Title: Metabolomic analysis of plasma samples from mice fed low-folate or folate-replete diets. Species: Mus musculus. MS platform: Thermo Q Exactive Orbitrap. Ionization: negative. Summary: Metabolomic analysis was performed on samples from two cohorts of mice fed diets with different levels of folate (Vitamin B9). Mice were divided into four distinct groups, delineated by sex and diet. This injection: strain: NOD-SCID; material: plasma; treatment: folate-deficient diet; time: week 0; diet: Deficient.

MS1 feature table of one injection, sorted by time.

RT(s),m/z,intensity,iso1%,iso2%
192,232.029,6.1e4,-,-
192,311.169,5.7e4,-,-
192,285.171,5.1e4,-,-
192,169.834,5.0e4,-,-
192,764.569,4.9e4,-,-
192,134.047,4.8e4,-,-
194,360.080,3.9e5,-,-
194,186.046,2.3e5,-,-
194,351.158,2.1e5,21,-
194,168.103,1.6e5,-,-
194,201.077,1.5e5,-,-
194,321.148,1.3e5,-,-
194,259.046,1.1e5,-,-
194,243.135,1.1e5,-,-
194,402.214,6.0e4,-,-
194,218.046,6.0e4,-,-
194,184.062,5.9e4,-,-
194,419.059,5.2e4,-,-
194,252.037,4.2e4,-,-
195,373.235,1.1e5,-,-
195,459.094,6.6e4,-,-
195,295.083,6.2e4,-,-
195,248.036,5.4e4,-,-
195,275.047,5.1e4,-,-
195,199.062,4.9e4,-,-
195,386.183,4.8e4,-,-
195,102.056,4.4e4,-,-
196,132.868,4.8e5,-,-
196,187.111,2.4e5,-,-
196,131.035,9.3e4,-,-
196,417.199,9.1e4,-,-
196,162.023,6.6e4,-,-
196,943.683,6.1e4,-,-
196,243.088,5.4e4,-,-
196,252.088,5.2e4,-,-
196,271.192,5.0e4,-,-
196,283.802,4.6e4,-,-
196,448.097,4.5e4,-,-
197,395.217,4.5e5,-,-
197,117.056,4.2e5,-,-
197,105.936,3.2e5,-,-
197,142.124,2.2e5,-,-
197,224.070,1.5e5,-,-
197,288.055,5.2e4,-,-
197,114.020,4.7e4,-,-
197,167.837,4.6e4,-,-
198,186.122,5.0e5,-,-
198,397.202,2.9e5,26,-
198,125.900,1.9e5,-,-
198,168.082,9.6e4,-,-
198,314.060,5.8e4,-,-
198,226.094,5.7e4,-,-
198,468.025,5.7e4,-,-
198,325.185,4.7e4,-,-
198,114.902,4.3e4,-,-
199,229.039,2.9e5,10,-
199,251.114,2.3e5,-,-
199,186.048,2.1e5,-,-
199,447.094,1.4e5,-,-
199,187.062,9.8e4,-,-
199,242.176,5.0e4,-,-
199,152.987,4.7e4,-,-
201,99.009,3.4e5,-,-
201,186.179,1.5e5,-,-
201,245.013,1.1e5,-,-
201,375.158,1.1e5,-,-
201,186.184,7.9e4,-,-
201,114.056,5.2e4,-,-
201,361.081,4.8e4,-,-
202,290.161,1.2e5,-,-
202,79.957,9.1e4,-,-
202,186.143,7.9e4,-,-
203,176.039,3.4e5,-,-
203,125.025,7.6e4,-,-
203,108.045,6.2e4,-,-
204,144.067,4.6e5,8,-
204,186.046,1.4e5,-,-
204,216.088,8.9e4,-,-
204,277.120,5.8e4,-,-
205,274.166,1.6e5,-,-
205,222.992,1.0e5,-,-
205,174.056,8.4e4,-,-
205,271.155,4.3e4,-,-
206,445.078,2.2e5,-,-
206,189.077,7.1e4,-,-
206,96.960,5.4e4,-,-
208,125.900,1.6e5,-,-
208,376.017,1.3e5,-,-
208,239.998,8.8e4,-,-
208,413.139,4.3e4,-,-
209,195.066,6.4e4,-,-
210,184.098,3.0e5,-,-
210,261.088,1.1e5,-,-
210,446.082,5.4e4,-,-
211,145.087,1.7e5,-,-
211,129.031,1.7e5,-,-
211,358.881,5.4e4,-,-
211,140.108,4.9e4,-,-
212,231.078,1.5e5,-,-
212,284.089,8.8e4,-,-
